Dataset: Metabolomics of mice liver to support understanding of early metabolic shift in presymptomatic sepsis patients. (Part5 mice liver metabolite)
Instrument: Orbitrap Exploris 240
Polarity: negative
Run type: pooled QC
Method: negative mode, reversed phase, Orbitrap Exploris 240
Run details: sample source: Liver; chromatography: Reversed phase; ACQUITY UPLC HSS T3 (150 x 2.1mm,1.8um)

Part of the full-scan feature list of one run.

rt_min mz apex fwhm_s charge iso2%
1.23 346.011 1.2e5 3 - -
1.23 481.001 1.2e5 3 - -
1.23 323.079 1.1e5 2 - -
1.23 484.000 1.1e5 3 - -
1.23 489.003 1.0e5 2 - -
1.23 275.125 9.9e4 3 - -
1.23 326.109 9.4e4 3 - -
1.23 99.009 7.9e4 5 - -
1.23 333.059 7.1e4 2 - -
1.23 182.066 7.1e4 3 - -
1.23 167.952 6.4e4 2 - -
1.23 158.939 6.2e4 5 - -
1.23 314.984 6.1e4 3 - -
1.23 73.030 4.7e4 3 - -
1.23 97.030 3.6e4 2 - -
1.24 135.030 2.1e5 5 - -
1.24 228.799 1.6e5 3 - -
1.24 412.031 1.5e5 4 1 -
1.24 218.043 9.7e4 5 - -
1.24 217.048 9.6e4 3 - -
1.24 306.969 9.0e4 3 - -
1.24 247.810 7.0e4 3 - -
1.24 217.016 4.6e4 3 - -
1.24 311.843 3.9e4 8 - -
1.24 282.994 3.9e4 3 - -
1.24 114.949 3.5e4 5 - -
1.25 339.838 2.3e5 3 1 32
1.25 277.973 1.7e5 7 - -
1.25 295.025 1.2e5 6 - -
1.25 275.054 8.8e4 2 - -
1.25 260.136 8.8e4 2 - -
1.25 267.030 8.7e4 6 - -
1.25 424.911 7.0e4 6 - -
1.25 247.058 5.7e4 3 - -
1.26 247.041 2.4e5 3 - -
1.26 339.110 2.3e5 3 - -
1.26 162.983 1.8e5 13 - -
1.26 397.116 1.7e5 3 - -
1.26 118.993 1.1e5 31 - -
1.26 197.067 6.0e4 3 - -
1.26 229.047 5.7e4 3 - -
1.26 338.115 4.9e4 3 - -
1.26 187.038 4.8e4 2 - -
1.26 383.078 4.3e4 5 - -
1.28 151.061 2.5e5 3 - -
1.28 260.089 1.7e5 5 1 -
1.28 194.104 1.7e5 3 - -
1.28 308.099 1.5e5 3 - -
1.28 269.088 5.4e4 5 - -
1.28 221.025 4.3e4 3 - -
1.28 343.046 3.8e4 7 - -
1.29 159.870 1.8e5 4 - -
1.29 178.881 8.4e4 4 - -
1.29 162.077 7.2e4 3 - -
1.29 230.126 5.4e4 3 - -
1.30 164.039 1.2e5 3 - -
1.30 313.950 9.2e4 5 - -
1.30 174.088 8.5e4 2 - -
1.30 116.035 4.3e4 3 - -
1.30 350.070 3.9e4 3 - -
1.31 305.918 2.5e5 3 1 19
1.31 293.013 1.4e5 3 - -
1.31 275.002 1.0e5 3 - -
1.31 387.115 9.4e4 3 - -
1.31 242.079 8.1e4 3 - -
1.31 341.895 6.1e4 3 - -
1.31 357.104 6.1e4 3 - -
1.31 339.898 5.8e4 3 - -
1.31 335.929 5.6e4 2 - -
1.31 214.997 5.5e4 3 - -
1.31 297.955 4.4e4 3 - -
1.31 142.999 3.8e4 3 - -
1.32 275.908 2.4e5 4 - -
1.32 237.934 1.9e5 3 - -
1.32 244.142 1.9e5 3 - -
1.32 183.848 1.4e5 10 - -
1.32 247.963 1.3e5 4 - -
1.32 185.845 9.3e4 10 - -
1.32 170.833 9.2e4 10 - -
1.32 239.931 6.2e4 3 - -
1.32 158.847 5.6e4 10 - -
1.32 195.811 5.5e4 4 - -
1.32 219.009 4.5e4 3 - -
1.32 293.968 4.0e4 3 - -
1.32 265.015 3.6e4 4 - -
1.32 277.905 3.6e4 3 - -
1.33 308.971 1.9e5 4 - -
1.33 344.948 1.1e5 4 - -
1.33 177.041 1.1e5 3 - -
1.33 319.000 1.0e5 4 - -
1.33 197.808 7.1e4 4 - -
1.33 346.944 7.1e4 3 - -
1.33 172.830 5.7e4 10 - -
1.33 247.986 4.8e4 3 - -
1.33 290.047 3.6e4 3 - -
1.34 311.884 2.2e5 3 - -
1.34 216.099 2.2e5 3 - -
1.34 175.072 2.0e5 3 - -
1.34 233.078 2.0e5 3 1 -
1.34 284.947 1.4e5 3 - -
1.34 310.895 1.3e5 3 - -
1.34 145.062 1.3e5 6 - -
1.34 266.088 1.2e5 3 - -
1.34 283.939 1.0e5 4 - -
1.34 254.986 9.0e4 3 - -
1.34 312.893 6.9e4 2 - -
1.34 168.836 6.5e4 10 - -
1.34 384.072 5.3e4 3 - -
1.34 365.086 5.0e4 3 - -
1.34 310.968 5.0e4 4 - -
1.34 152.996 4.6e4 3 - -
1.34 290.172 4.2e4 3 - -
1.34 313.881 3.6e4 3 - -
1.34 384.872 3.6e4 3 - -
1.36 152.002 2.6e5 3 - -
1.36 368.059 2.5e5 3 - -
1.36 119.035 2.2e5 3 - -
1.36 110.976 1.5e5 3 - -
1.36 272.054 5.7e4 7 - -
1.37 114.031 1.0e5 3 - -
1.37 254.935 8.7e4 3 - -
1.37 256.933 6.5e4 3 - -
1.37 97.004 5.7e4 3 - -
1.37 274.152 5.6e4 4 - -
1.38 300.040 2.2e5 3 - -
1.38 215.905 2.2e5 3 - -
1.38 179.928 1.6e5 3 - -
1.38 189.957 1.4e5 3 - -
1.38 217.902 1.1e5 3 - -
1.38 264.925 8.2e4 3 - -
1.38 225.934 6.6e4 3 - -
1.38 261.926 6.4e4 3 - -
1.38 181.925 6.4e4 3 - -
1.38 161.004 5.9e4 2 - -
1.38 235.963 4.7e4 3 - -
1.38 207.009 4.6e4 3 - -
1.38 289.115 4.4e4 3 - -
1.38 258.927 4.4e4 3 - -
1.38 262.924 4.2e4 4 - -
1.38 266.927 4.1e4 2 - -
1.38 263.926 3.6e4 3 - -
1.39 152.120 2.1e5 3 - -
1.39 166.029 1.2e5 3 - -
1.39 323.980 7.5e4 3 - -
1.39 273.121 7.2e4 2 - -
1.39 105.019 5.6e4 3 - -
1.40 146.082 2.6e5 3 - -
1.40 136.910 2.4e5 5 - -
1.40 172.868 1.5e5 6 - -
1.40 180.974 1.4e5 13 - -
1.40 558.065 1.2e5 3 1 -
1.40 138.907 7.5e4 5 - -
1.40 246.955 5.4e4 3 - -
1.41 261.073 2.4e5 3 - -
1.41 170.871 2.1e5 6 - -
1.41 180.900 1.5e5 5 - -
1.41 189.858 8.4e4 10 - -
1.41 210.884 6.2e4 6 - -
1.41 215.067 5.7e4 3 - -
1.41 182.897 5.2e4 5 - -
1.41 92.920 5.1e4 5 - -
1.41 212.882 4.5e4 13 - -
1.41 153.900 4.3e4 6 - -
1.41 240.855 4.3e4 6 - -
1.41 149.887 3.7e4 7 - -
1.42 187.861 1.2e5 10 - -
1.42 238.858 6.4e4 7 - -
1.42 175.072 6.0e4 4 - -
1.42 98.907 5.2e4 7 - -
1.42 193.877 4.5e4 6 - -
1.42 197.890 4.3e4 4 - -
1.42 248.887 3.9e4 4 - -
1.42 334.838 3.9e4 4 - -
1.42 228.960 3.8e4 12 - -
1.44 217.866 1.9e5 3 - -
1.44 233.078 1.7e5 3 - -
1.44 219.846 1.1e5 8 - -
1.44 205.840 9.9e4 3 - -
1.44 343.995 9.8e4 26 1 -
1.44 207.837 9.2e4 3 - -
1.44 221.843 6.9e4 10 - -
1.44 219.863 5.1e4 3 - -
1.44 231.871 3.9e4 8 - -
1.45 465.974 2.2e5 3 1 61
1.45 476.003 1.4e5 3 - -
1.45 302.147 1.0e5 4 - -
1.45 486.032 8.9e4 5 1 -
1.45 440.026 7.3e4 6 - -
1.45 429.997 5.4e4 3 - -
1.45 478.000 4.1e4 3 - -
1.45 501.951 4.1e4 3 - -
1.46 219.099 1.7e5 3 - -
1.46 400.092 1.0e5 3 - -
1.46 203.067 9.8e4 3 - -
1.46 246.110 9.4e4 3 - -
1.46 441.034 8.8e4 6 - -
1.46 281.088 5.1e4 3 - -
1.47 283.078 2.4e5 3 1 -
1.47 249.958 2.0e5 3 - -
1.47 220.083 1.8e5 4 - -
